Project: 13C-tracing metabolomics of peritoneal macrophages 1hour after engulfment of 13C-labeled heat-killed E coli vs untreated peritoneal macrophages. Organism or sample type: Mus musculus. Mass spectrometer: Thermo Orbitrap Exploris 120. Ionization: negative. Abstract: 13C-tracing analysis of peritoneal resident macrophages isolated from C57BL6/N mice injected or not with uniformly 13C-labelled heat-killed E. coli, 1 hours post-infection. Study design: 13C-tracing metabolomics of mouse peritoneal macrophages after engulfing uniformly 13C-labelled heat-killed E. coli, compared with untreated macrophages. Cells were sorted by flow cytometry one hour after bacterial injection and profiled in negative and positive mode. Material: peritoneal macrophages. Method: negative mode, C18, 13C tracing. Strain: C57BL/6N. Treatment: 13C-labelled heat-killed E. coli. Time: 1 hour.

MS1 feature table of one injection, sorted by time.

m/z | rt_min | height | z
315.254 | 2.64 | 1.1e5 | -
88.004 | 2.64 | 7.0e5 | -
693.471 | 2.64 | 5.8e5 | 1
237.100 | 2.64 | 5.6e5 | -
733.503 | 2.64 | 5.2e5 | -
648.469 | 2.64 | 4.3e5 | -
313.175 | 2.64 | 4.1e5 | -
299.149 | 2.64 | 3.8e5 | -
185.028 | 2.64 | 2.8e5 | -
726.508 | 2.64 | 2.6e5 | -
729.592 | 2.64 | 2.3e5 | -
758.503 | 2.64 | 2.2e5 | -
762.562 | 2.64 | 2.2e5 | -
185.075 | 2.64 | 2.0e5 | -
156.945 | 2.64 | 1.7e5 | -
140.986 | 2.64 | 1.5e5 | -
261.985 | 2.64 | 1.4e5 | -
132.900 | 2.64 | 1.2e5 | -
135.042 | 2.64 | 1.2e5 | -
513.365 | 2.64 | 1.2e5 | -
199.007 | 2.64 | 2.7e5 | -
98.729 | 2.64 | 2.0e5 | -
884.538 | 2.64 | 1.9e5 | -
702.516 | 2.64 | 1.6e5 | -
95.952 | 2.64 | 1.5e5 | -
83.058 | 2.65 | 8.5e5 | -
763.572 | 2.65 | 6.8e5 | 1
901.604 | 2.65 | 6.2e5 | 1
619.435 | 2.65 | 4.3e5 | -
83.170 | 2.65 | 3.5e5 | -
79.957 | 2.65 | 3.1e5 | -
221.640 | 2.65 | 2.7e5 | -
343.995 | 2.65 | 2.3e5 | -
724.501 | 2.65 | 1.5e5 | -
875.580 | 2.65 | 7.1e5 | 1
221.390 | 2.65 | 6.1e5 | -
873.458 | 2.65 | 5.7e5 | 1
249.153 | 2.65 | 4.6e5 | -
86.618 | 2.65 | 3.9e5 | -
790.537 | 2.65 | 3.1e5 | -
255.088 | 2.65 | 3.1e5 | -
734.505 | 2.65 | 2.8e5 | -
417.211 | 2.65 | 2.6e5 | -
899.597 | 2.65 | 2.6e5 | -
757.614 | 2.65 | 2.4e5 | -
321.211 | 2.65 | 2.4e5 | -
249.078 | 2.65 | 2.1e5 | -
733.534 | 2.65 | 2.0e5 | -
183.012 | 2.65 | 1.8e5 | -
148.953 | 2.65 | 1.8e5 | -
327.164 | 2.65 | 1.7e5 | -
200.986 | 2.65 | 1.4e5 | -
788.582 | 2.65 | 1.4e5 | -
86.172 | 2.66 | 9.7e5 | -
193.385 | 2.66 | 7.0e5 | -
791.594 | 2.66 | 6.7e5 | 1
789.508 | 2.66 | 6.1e5 | 1
94.981 | 2.66 | 5.2e5 | -
268.068 | 2.66 | 4.2e5 | -
807.518 | 2.66 | 4.1e5 | -
327.191 | 2.66 | 4.0e5 | -
193.636 | 2.66 | 3.1e5 | -
538.378 | 2.66 | 2.6e5 | -
86.283 | 2.66 | 2.6e5 | -
745.528 | 2.66 | 1.9e5 | -
279.127 | 2.66 | 1.1e5 | -
180.034 | 2.66 | 9.4e5 | -
277.184 | 2.66 | 6.7e5 | -
207.012 | 2.66 | 6.1e5 | -
645.450 | 2.66 | 5.2e5 | 1
671.466 | 2.66 | 2.9e5 | -
110.976 | 2.66 | 2.8e5 | -
332.174 | 2.66 | 2.6e5 | -
252.073 | 2.66 | 2.4e5 | -
294.183 | 2.66 | 2.0e5 | -
564.345 | 2.66 | 1.9e5 | -
727.511 | 2.66 | 1.5e5 | -
397.227 | 2.66 | 1.1e5 | -
327.180 | 2.67 | 8.5e5 | -
699.497 | 2.67 | 7.3e5 | 1
789.587 | 2.67 | 5.3e5 | 1
309.174 | 2.67 | 5.0e5 | -
112.955 | 2.67 | 4.0e5 | -
734.535 | 2.67 | 3.9e5 | -
735.539 | 2.67 | 3.1e5 | -
323.169 | 2.67 | 3.0e5 | -
97.328 | 2.67 | 2.8e5 | -
251.096 | 2.67 | 2.6e5 | -
337.206 | 2.67 | 2.1e5 | -
178.067 | 2.67 | 1.9e5 | -
337.185 | 2.67 | 1.8e5 | -
620.438 | 2.67 | 1.7e5 | -
80.917 | 2.67 | 9.1e5 | -
758.579 | 2.67 | 8.6e5 | 1
120.032 | 2.67 | 3.8e5 | -
845.555 | 2.67 | 2.9e5 | 1
241.249 | 2.67 | 2.8e5 | -
767.520 | 2.67 | 2.7e5 | -
309.153 | 2.67 | 2.4e5 | -
84.724 | 2.67 | 1.5e5 | -
299.259 | 2.68 | 2.8e5 | -
397.254 | 2.68 | 2.8e5 | -
808.520 | 2.68 | 2.4e5 | -
429.214 | 2.68 | 2.0e5 | -
192.083 | 2.68 | 1.5e5 | -
766.516 | 2.68 | 1.4e5 | -
512.290 | 2.68 | 1.3e5 | -
341.206 | 2.68 | 3.4e5 | -
323.190 | 2.68 | 2.3e5 | -
736.530 | 2.69 | 2.5e5 | -
769.558 | 2.69 | 1.5e5 | -
293.179 | 2.69 | 7.7e5 | -
702.597 | 2.69 | 7.2e5 | -
737.537 | 2.69 | 4.3e5 | -
367.358 | 2.69 | 3.4e5 | -
759.538 | 2.69 | 2.8e5 | -
287.114 | 2.69 | 2.5e5 | -
536.406 | 2.69 | 2.2e5 | -
279.164 | 2.69 | 1.6e5 | -
443.260 | 2.69 | 1.4e5 | -
66.010 | 2.69 | 1.4e5 | -
486.273 | 2.69 | 1.2e5 | -
236.100 | 2.69 | 1.1e5 | -
782.501 | 2.69 | 1.1e5 | -
793.558 | 2.69 | 2.4e5 | -
718.530 | 2.69 | 2.1e5 | -
842.591 | 2.69 | 1.7e5 | -
65.014 | 2.69 | 1.6e5 | -
391.289 | 2.69 | 1.6e5 | -
819.496 | 2.69 | 1.5e5 | -
174.049 | 2.69 | 1.5e5 | -
98.025 | 2.69 | 1.3e5 | -
127.076 | 2.69 | 1.2e5 | -
367.232 | 2.69 | 1.2e5 | -
97.579 | 2.69 | 1.1e5 | -
868.607 | 2.69 | 1.0e5 | -
269.212 | 2.70 | 2.1e5 | -
547.422 | 2.70 | 1.5e5 | -
405.304 | 2.70 | 1.5e5 | -
213.186 | 2.70 | 1.4e5 | -
389.286 | 2.70 | 2.8e5 | -
761.559 | 2.70 | 2.6e5 | -
446.241 | 2.70 | 1.4e5 | -
358.296 | 2.70 | 1.3e5 | -
87.617 | 2.70 | 9.1e4 | -
229.072 | 2.71 | 1.9e5 | -
279.127 | 2.71 | 1.2e5 | -
675.488 | 2.71 | 9.4e4 | -
758.534 | 2.71 | 6.2e5 | -
849.564 | 2.71 | 5.5e5 | -
805.569 | 2.71 | 4.0e5 | 1
88.839 | 2.71 | 3.5e5 | -
217.108 | 2.71 | 1.8e5 | -
72.993 | 2.71 | 1.8e5 | -
82.834 | 2.71 | 1.5e5 | -
88.951 | 2.71 | 1.3e5 | -
185.046 | 2.71 | 1.3e5 | -
146.035 | 2.71 | 1.1e5 | -
659.544 | 2.72 | 5.9e5 | 1
256.236 | 2.72 | 5.4e5 | -
365.225 | 2.72 | 1.8e5 | -
780.519 | 2.72 | 1.6e5 | -
505.375 | 2.72 | 1.5e5 | -
175.061 | 2.72 | 1.5e5 | -
85.725 | 2.72 | 1.4e5 | -
235.137 | 2.72 | 1.2e5 | -
393.312 | 2.72 | 1.1e5 | -
95.840 | 2.72 | 9.8e4 | -
254.221 | 2.72 | 6.7e5 | -
686.477 | 2.72 | 4.3e5 | 1
769.592 | 2.72 | 2.7e5 | -
838.545 | 2.72 | 2.7e5 | -
269.271 | 2.72 | 1.9e5 | -
767.585 | 2.72 | 1.6e5 | -
702.515 | 2.72 | 1.3e5 | -
585.529 | 2.73 | 5.7e5 | -
95.728 | 2.73 | 3.1e5 | -
851.588 | 2.73 | 2.7e5 | -
809.517 | 2.73 | 1.7e5 | -
879.610 | 2.73 | 1.5e5 | -
768.528 | 2.73 | 1.5e5 | -
92.838 | 2.73 | 1.5e5 | -
465.322 | 2.73 | 3.2e5 | -
763.589 | 2.73 | 1.9e5 | -
128.933 | 2.73 | 1.7e5 | -
814.557 | 2.73 | 1.5e5 | -
185.075 | 2.73 | 1.4e5 | -
369.266 | 2.73 | 1.2e5 | -
285.134 | 2.73 | 1.1e5 | -
369.301 | 2.73 | 2.5e5 | -
441.278 | 2.73 | 1.9e5 | -
297.244 | 2.74 | 5.5e5 | -
714.499 | 2.74 | 2.5e5 | -
330.292 | 2.74 | 1.8e5 | -
79.957 | 2.74 | 1.6e5 | -
389.345 | 2.74 | 1.4e5 | -
203.056 | 2.74 | 1.2e5 | -
245.067 | 2.74 | 1.0e5 | -
837.547 | 2.74 | 7.5e5 | -
389.279 | 2.74 | 1.9e5 | -
